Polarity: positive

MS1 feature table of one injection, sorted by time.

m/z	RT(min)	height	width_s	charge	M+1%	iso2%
616.585	16.16	9.8e1	7	-	-	-
584.490	16.16	9.6e1	12	-	-	-
607.593	16.16	9.5e1	9	-	-	-
443.335	16.16	9.3e1	11	-	-	-
672.532	16.16	7.6e1	6	-	-	-
489.339	16.16	6.7e1	4	-	-	-
381.329	16.16	4.1e1	5	-	-	-
621.419	16.16	3.8e1	4	-	-	-
507.467	16.17	1.0e2	9	-	-	-
478.422	16.17	8.1e1	4	-	-	-
408.360	16.17	7.8e1	6	-	-	-
664.643	16.17	7.7e1	2	-	-	-
481.447	16.17	7.3e1	3	-	-	-
397.343	16.17	6.3e1	9	-	-	-
474.395	16.17	6.0e1	3	-	-	-
643.591	16.17	5.3e1	5	-	-	-
182.963	16.17	5.1e1	7	-	-	-
742.601	16.17	4.8e1	6	-	-	-
751.518	16.17	4.5e1	7	-	-	-
341.279	16.17	4.1e1	6	-	-	-
473.370	16.18	9.4e1	11	-	-	-
646.621	16.18	9.4e1	19	-	-	-
605.579	16.18	8.4e1	3	-	-	-
555.463	16.18	7.9e1	6	-	-	-
394.344	16.18	7.2e1	9	-	-	-
638.652	16.18	6.9e1	8	-	-	-
420.353	16.18	4.9e1	5	-	-	-
141.985	16.18	4.0e1	7	-	-	-
774.587	16.18	3.2e1	5	-	-	-
441.361	16.18	1.1e2	10	-	-	-
543.454	16.18	1.0e2	12	-	-	-
466.418	16.18	9.6e1	3	-	-	-
391.292	16.18	9.2e1	21	-	-	-
517.441	16.18	8.6e1	3	-	-	-
434.366	16.18	5.5e1	11	-	-	-
663.646	16.18	4.6e1	11	-	-	-
103.958	16.18	4.4e1	77	-	-	-
718.709	16.18	3.4e1	11	-	-	-
554.563	16.19	1.3e2	7	-	-	-
568.580	16.19	1.1e2	4	-	-	-
423.358	16.19	1.1e2	7	-	-	-
479.429	16.19	9.2e1	7	-	-	-
415.301	16.19	8.1e1	15	-	-	-
660.636	16.19	7.5e1	24	-	-	-
448.378	16.19	7.1e1	33	-	-	-
516.442	16.19	7.1e1	2	-	-	-
630.484	16.19	6.0e1	6	-	-	-
462.399	16.19	5.8e1	6	-	-	-
556.578	16.19	4.2e1	16	-	-	-
423.356	16.20	1.2e2	30	-	-	-
540.552	16.20	1.1e2	6	-	-	-
582.585	16.20	1.1e2	10	-	-	-
601.513	16.20	1.1e2	9	-	-	-
632.603	16.20	1.1e2	11	-	-	-
587.497	16.20	9.7e1	4	-	-	-
599.504	16.20	9.3e1	7	-	-	-
648.645	16.20	9.0e1	4	-	-	-
616.464	16.20	7.1e1	10	-	-	-
640.561	16.20	6.5e1	5	-	-	-
367.309	16.20	6.4e1	6	-	-	-
728.616	16.20	5.4e1	5	-	-	-
497.385	16.20	3.6e1	4	-	-	-
628.541	16.21	1.2e2	4	-	-	-
593.573	16.21	9.7e1	4	-	-	-
543.445	16.21	9.7e1	5	-	-	-
636.640	16.21	9.3e1	5	-	-	-
530.452	16.21	8.0e1	5	-	-	-
657.566	16.21	7.4e1	3	-	-	-
457.344	16.21	6.2e1	4	-	-	-
688.663	16.21	5.6e1	7	-	-	-
409.362	16.21	5.2e1	4	-	-	-
684.211	16.21	3.3e1	9	-	-	-
102.093	16.21	3.3e1	9	-	-	-
642.554	16.22	1.1e2	5	-	-	-
505.444	16.22	1.1e2	59	-	-	-
525.514	16.22	9.8e1	8	-	-	-
553.549	16.22	9.7e1	17	-	-	-
411.355	16.22	8.3e1	5	-	-	-
425.371	16.22	8.3e1	7	-	-	-
544.469	16.22	7.8e1	6	-	-	-
623.531	16.22	7.3e1	8	-	-	-
497.480	16.22	7.0e1	5	-	-	-
484.481	16.22	6.3e1	4	-	-	-
403.303	16.22	4.1e1	9	-	-	-
322.292	16.22	3.4e1	4	-	-	-
437.379	16.23	8.8e1	5	-	-	-
475.392	16.23	8.6e1	5	-	-	-
377.295	16.23	7.4e1	4	-	-	-
456.447	16.23	4.0e1	8	-	-	-
243.889	16.23	3.9e1	4	-	-	-
395.350	16.23	3.3e1	6	-	-	-
602.551	16.24	1.3e2	2	-	-	-
336.317	16.24	1.0e2	4	-	-	-
622.623	16.24	1.0e2	11	-	-	-
586.524	16.24	9.1e1	5	-	-	-
630.597	16.24	8.0e1	5	-	-	-
515.420	16.24	6.7e1	5	-	-	-
426.397	16.24	5.9e1	3	-	-	-
567.460	16.24	5.2e1	8	-	-	-
707.489	16.24	4.6e1	4	-	-	-
223.991	16.24	4.4e1	4	-	-	-
533.473	16.24	9.7e1	6	-	-	-
535.492	16.24	9.6e1	4	-	-	-
408.355	16.24	8.0e1	5	-	-	-
439.390	16.24	8.0e1	11	-	-	-
598.523	16.24	7.7e1	3	-	-	-
635.617	16.24	6.8e1	8	-	-	-
502.415	16.24	6.1e1	4	-	-	-
419.320	16.24	5.1e1	6	-	-	-
322.298	16.24	4.7e1	9	-	-	-
142.099	16.24	3.4e1	10	-	-	-
447.366	16.25	9.9e1	8	-	-	-
451.395	16.25	8.9e1	4	-	-	-
501.403	16.25	8.7e1	14	-	-	-
504.442	16.25	8.1e1	9	-	-	-
644.499	16.25	7.1e1	7	-	-	-
540.443	16.25	6.8e1	9	-	-	-
659.513	16.25	6.6e1	5	-	-	-
609.605	16.25	5.9e1	4	-	-	-
637.626	16.25	5.7e1	3	-	-	-
621.406	16.25	4.0e1	5	-	-	-
546.488	16.26	1.3e2	12	-	-	-
465.403	16.26	1.1e2	6	-	-	-
571.473	16.26	9.7e1	3	-	-	-
519.460	16.26	8.8e1	14	-	-	-
393.312	16.26	6.2e1	5	-	-	-
633.602	16.26	5.4e1	4	-	-	-
660.500	16.26	5.3e1	3	-	-	-
355.296	16.26	5.3e1	8	-	-	-
694.717	16.26	3.4e1	5	-	-	-
413.388	16.26	3.3e1	5	-	-	-
557.465	16.27	1.0e2	3	-	-	-
525.503	16.27	9.1e1	8	-	-	-
632.614	16.27	9.0e1	3	-	-	-
443.332	16.27	8.8e1	4	-	-	-
453.401	16.27	8.4e1	8	-	-	-
436.386	16.27	7.9e1	4	-	-	-
474.388	16.27	7.0e1	9	-	-	-
621.600	16.27	6.6e1	4	-	-	-
371.275	16.27	6.5e1	8	-	-	-
462.403	16.27	6.1e1	5	-	-	-
483.471	16.27	5.3e1	6	-	-	-
395.341	16.27	4.7e1	9	-	-	-
182.190	16.27	3.4e1	7	-	-	-
579.548	16.28	1.1e2	3	-	-	-
591.554	16.28	1.0e2	8	-	-	-
605.567	16.28	1.0e2	14	-	-	-
533.480	16.28	9.4e1	8	-	-	-
495.464	16.28	7.8e1	3	-	-	-
273.167	16.28	7.8e1	12	-	-	-
541.438	16.28	7.6e1	8	-	-	-
555.449	16.28	7.3e1	5	-	-	-
409.355	16.28	6.3e1	8	-	-	-
644.609	16.28	6.2e1	7	-	-	-
407.341	16.28	5.3e1	6	-	-	-
412.378	16.28	5.2e1	9	-	-	-
716.556	16.28	4.4e1	6	-	-	-
444.338	16.28	4.4e1	3	-	-	-
689.523	16.28	3.7e1	5	-	-	-
688.674	16.28	3.6e1	5	-	-	-
358.263	16.28	3.6e1	5	-	-	-
546.497	16.29	1.0e2	7	-	-	-
627.534	16.29	7.7e1	7	-	-	-
488.394	16.29	7.4e1	5	-	-	-
453.411	16.29	7.3e1	11	-	-	-
698.605	16.29	6.9e1	3	-	-	-
663.483	16.29	5.9e1	4	-	-	-
460.373	16.29	5.7e1	5	-	-	-
678.680	16.29	5.5e1	7	-	-	-
102.088	16.29	4.8e1	5	-	-	-
795.551	16.29	4.1e1	5	-	-	-
349.293	16.29	3.9e1	4	-	-	-
341.276	16.29	3.3e1	3	-	-	-
677.685	16.29	3.3e1	3	-	-	-
629.202	16.30	1.3e2	2	3	73	-
441.371	16.30	1.3e2	6	-	-	-
616.573	16.30	1.0e2	13	-	-	-
656.562	16.30	9.6e1	7	-	-	-
503.427	16.30	9.3e1	7	-	-	-
451.392	16.30	9.2e1	10	-	-	-
493.447	16.30	8.6e1	12	-	-	-
642.213	16.30	8.6e1	5	-	-	-
443.338	16.30	8.3e1	7	-	-	-
648.630	16.30	7.9e1	7	-	-	-
490.422	16.30	7.6e1	14	-	-	-
457.354	16.30	6.0e1	2	-	-	-
525.409	16.30	5.6e1	9	-	-	-
612.187	16.30	3.4e1	4	-	-	-
615.516	16.30	1.3e2	11	-	-	-
146.982	16.30	8.4e1	51	-	-	-
565.550	16.30	8.4e1	8	-	-	-
415.308	16.30	6.9e1	4	-	-	-
619.597	16.30	6.7e1	10	-	-	-
516.440	16.30	6.0e1	4	-	-	-
397.342	16.30	5.9e1	9	-	-	-
713.619	16.30	4.6e1	13	-	-	-
683.573	16.30	4.4e1	5	-	-	-
510.500	16.31	1.3e2	5	-	-	-
602.563	16.31	1.2e2	5	-	-	-
540.552	16.31	1.0e2	10	-	-	-
532.471	16.31	1.0e2	5	-	-	-
518.462	16.31	9.7e1	16	-	-	-
509.471	16.31	9.3e1	11	-	-	-
537.516	16.31	9.0e1	5	-	-	-
616.472	16.31	9.0e1	5	-	-	-
559.487	16.31	8.3e1	6	-	-	-
495.456	16.31	7.9e1	7	-	-	-
462.396	16.31	7.1e1	11	-	-	-
313.235	16.31	6.4e1	24	-	-	-
407.336	16.31	5.1e1	6	-	-	-
744.576	16.31	4.4e1	4	-	-	-
1013.699	16.31	4.4e1	4	-	-	-
359.243	16.31	4.1e1	4	-	-	-
554.555	16.32	1.3e2	13	-	-	-
455.388	16.32	1.1e2	6	-	-	-
587.503	16.32	1.0e2	5	-	-	-
535.500	16.32	9.7e1	9	-	-	-
466.424	16.32	9.7e1	10	-	-	-
459.356	16.32	9.5e1	11	-	-	-
507.458	16.32	8.7e1	6	-	-	-
547.496	16.32	8.7e1	6	-	-	-
515.429	16.32	8.5e1	22	-	-	-
670.579	16.32	8.4e1	4	-	-	-
654.588	16.32	6.8e1	4	-	-	-
393.323	16.32	5.3e1	3	-	-	-
500.413	16.32	5.1e1	7	-	-	-
484.487	16.32	5.0e1	6	-	-	-
597.600	16.32	4.0e1	4	-	-	-
591.564	16.33	9.4e1	5	-	-	-
664.664	16.33	7.1e1	4	-	-	-
530.452	16.33	6.9e1	4	-	-	-
355.292	16.33	5.5e1	12	-	-	-
420.358	16.33	4.6e1	4	-	-	-
384.357	16.33	4.1e1	4	-	-	-
622.613	16.34	1.2e2	9	-	-	-
513.411	16.34	1.1e2	13	-	-	-
408.362	16.34	9.2e1	7	-	-	-
426.402	16.34	5.5e1	5	-	-	-
633.615	16.34	5.2e1	5	-	-	-
661.636	16.34	4.8e1	8	-	-	-
513.518	16.34	4.3e1	8	-	-	-
742.599	16.34	4.0e1	5	-	-	-
964.721	16.35	7.1e1	5	-	-	-
497.483	16.35	6.0e1	4	-	-	-
554.561	16.36	1.1e2	5	1	45	-
480.442	16.36	1.1e2	4	-	-	-
561.501	16.36	9.4e1	6	-	-	-
437.371	16.36	8.7e1	10	-	-	-
475.393	16.36	8.4e1	4	-	-	-
555.457	16.36	8.4e1	6	-	-	-
567.564	16.36	8.4e1	19	-	-	-
422.368	16.36	8.3e1	42	-	-	-
1212.574	16.36	7.8e1	3	-	-	-
569.580	16.36	5.8e1	9	-	-	-
744.599	16.36	4.5e1	3	-	-	-
182.965	16.36	4.3e1	5	-	-	-
675.510	16.36	4.0e1	5	-	-	-
654.271	16.36	3.3e1	3	-	-	-
182.190	16.36	3.2e1	3	-	-	-
639.285	16.36	1.2e2	5	1	57	-
461.380	16.36	8.1e1	12	-	-	-
605.584	16.36	7.2e1	5	-	-	-
660.639	16.36	6.6e1	3	-	-	-
714.587	16.36	6.4e1	10	-	-	-
622.284	16.36	5.8e1	5	-	-	-
623.290	16.36	5.6e1	3	-	-	-
671.275	16.36	5.2e1	4	-	-	-
970.678	16.36	4.9e1	5	-	-	-
925.652	16.37	1.1e2	6	-	-	-
494.462	16.37	1.0e2	13	-	-	-
492.443	16.37	9.2e1	7	-	-	-
464.412	16.37	9.1e1	51	-	-	-
377.301	16.37	7.8e1	6	-	-	-
619.585	16.37	7.2e1	6	-	-	-
488.410	16.37	5.6e1	4	-	-	-
322.294	16.37	3.9e1	22	-	-	-
920.693	16.38	1.2e2	7	-	-	-
620.610	16.38	1.0e2	7	-	-	-
612.523	16.38	9.8e1	7	-	-	-
477.410	16.38	9.4e1	13	-	-	-
613.526	16.38	9.2e1	4	-	-	-
593.577	16.38	8.6e1	5	-	-	-
448.381	16.38	7.9e1	20	-	-	-
609.613	16.38	7.8e1	4	-	-	-
653.550	16.38	5.7e1	5	-	-	-
470.465	16.38	5.4e1	13	-	-	-
541.558	16.38	3.9e1	6	-	-	-
878.686	16.38	3.7e1	3	-	-	-
941.621	16.38	3.7e1	4	-	-	-
378.305	16.38	3.3e1	4	-	-	-
608.607	16.39	1.2e2	24	-	-	-
616.465	16.39	1.1e2	4	-	-	-
534.504	16.39	9.8e1	5	-	-	-
473.365	16.39	9.3e1	8	-	-	-
493.439	16.39	8.9e1	6	-	-	-
698.598	16.39	8.8e1	5	-	-	-
532.475	16.39	8.3e1	5	-	-	-
411.357	16.39	8.1e1	14	-	-	-
603.552	16.39	7.2e1	5	-	-	-
486.391	16.39	6.3e1	8	-	-	-
525.422	16.39	5.8e1	6	-	-	-
371.279	16.39	5.7e1	3	-	-	-
412.382	16.39	5.0e1	9	-	-	-
688.656	16.39	4.7e1	4	-	-	-
618.592	16.40	1.1e2	18	-	-	-
582.589	16.40	1.1e2	17	-	-	-
487.374	16.40	1.0e2	4	-	-	-
557.463	16.40	1.0e2	5	-	-	-
584.487	16.40	9.7e1	10	-	-	-
421.353	16.40	7.3e1	30	-	-	-
497.472	16.40	6.8e1	7	-	-	-
291.248	16.40	5.8e1	12	-	-	-
926.656	16.40	5.7e1	7	-	-	-
713.605	16.40	3.9e1	6	-	-	-
891.691	16.40	3.9e1	5	-	-	-
503.411	16.41	1.1e2	3	-	-	-
437.380	16.41	1.0e2	5	-	-	-
436.387	16.41	9.6e1	18	-	-	-
505.438	16.41	9.2e1	5	-	-	-
630.590	16.41	9.1e1	10	-	-	-
501.409	16.41	8.5e1	8	-	-	-
699.596	16.41	7.5e1	4	-	-	-
569.481	16.41	7.3e1	7	-	-	-
597.503	16.41	7.1e1	5	-	-	-
434.371	16.41	6.0e1	15	-	-	-
500.403	16.41	5.9e1	3	-	-	-
654.600	16.41	5.8e1	5	-	-	-
890.699	16.41	5.8e1	7	-	-	-
398.373	16.41	4.9e1	3	-	-	-
941.638	16.41	4.7e1	5	-	-	-
527.431	16.42	1.1e2	9	-	-	-
561.508	16.42	9.0e1	3	-	-	-
513.421	16.42	8.9e1	11	-	-	-
516.435	16.42	7.8e1	6	-	-	-
676.669	16.42	6.4e1	5	-	-	-
638.653	16.42	6.2e1	7	-	-	-
402.289	16.42	4.7e1	9	-	-	-
322.299	16.42	3.4e1	6	-	-	-
549.500	16.42	1.1e2	3	-	-	-
447.362	16.42	1.0e2	11	-	-	-
435.364	16.42	9.4e1	51	-	-	-
493.445	16.42	9.2e1	11	-	-	-
521.482	16.42	8.9e1	4	-	-	-
589.538	16.42	8.6e1	10	-	-	-
541.448	16.42	8.0e1	7	-	-	-
558.494	16.42	7.8e1	7	-	-	-
394.346	16.42	7.7e1	14	-	-	-
660.642	16.42	6.7e1	7	-	-	-
217.106	16.42	6.6e1	27	-	-	-
712.617	16.42	6.1e1	2	-	-	-
897.612	16.42	5.8e1	6	-	-	-
514.420	16.42	5.5e1	5	-	-	-
639.526	16.42	5.2e1	4	-	-	-
623.539	16.42	5.0e1	5	-	-	-
384.358	16.42	4.7e1	8	-	-	-
142.099	16.42	3.3e1	3	-	-	-
537.514	16.43	1.0e2	3	-	-	-
459.350	16.43	1.0e2	8	-	-	-
539.535	16.43	7.1e1	4	-	-	-
397.345	16.43	6.4e1	7	-	-	-
429.315	16.43	5.9e1	8	-	-	-
839.598	16.43	4.6e1	4	-	-	-
635.424	16.43	4.1e1	4	-	-	-
854.592	16.43	3.5e1	4	-	-	-
568.576	16.44	1.2e2	13	-	-	-
521.475	16.44	1.1e2	27	-	-	-
543.444	16.44	1.1e2	9	-	-	-
463.393	16.44	1.1e2	25	-	-	-
437.377	16.44	1.0e2	12	-	-	-
838.608	16.44	9.9e1	6	-	-	-
451.390	16.44	9.7e1	5	-	-	-
533.465	16.44	9.6e1	5	-	-	-
646.618	16.44	8.7e1	6	-	-	-
499.404	16.44	8.6e1	10	-	-	-
553.543	16.44	8.6e1	7	-	-	-
488.401	16.44	7.6e1	5	-	-	-
368.314	16.44	6.5e1	23	-	-	-
365.287	16.44	6.3e1	23	-	-	-
367.306	16.44	6.2e1	7	-	-	-
672.536	16.44	5.9e1	5	-	-	-
547.396	16.44	5.7e1	5	-	-	-
444.351	16.44	5.3e1	10	-	-	-
697.588	16.44	5.1e1	4	-	-	-
103.959	16.44	4.5e1	6	-	-	-
574.531	16.45	1.1e2	10	-	-	-
520.473	16.45	1.0e2	6	-	-	-
685.534	16.45	1.0e2	3	-	-	-
633.577	16.45	9.1e1	4	-	-	-
478.422	16.45	8.6e1	9	-	-	-
596.606	16.45	8.2e1	12	-	-	-
504.443	16.45	8.0e1	13	-	-	-
575.421	16.45	7.4e1	5	-	-	-
846.648	16.45	6.8e1	8	-	-	-
354.291	16.45	6.7e1	4	-	-	-
511.489	16.45	6.7e1	7	-	-	-
367.314	16.45	6.1e1	12	-	-	-
439.399	16.45	6.1e1	4	-	-	-
644.503	16.45	6.0e1	4	-	-	-
747.577	16.45	5.0e1	2	-	-	-
420.355	16.45	4.8e1	9	-	-	-
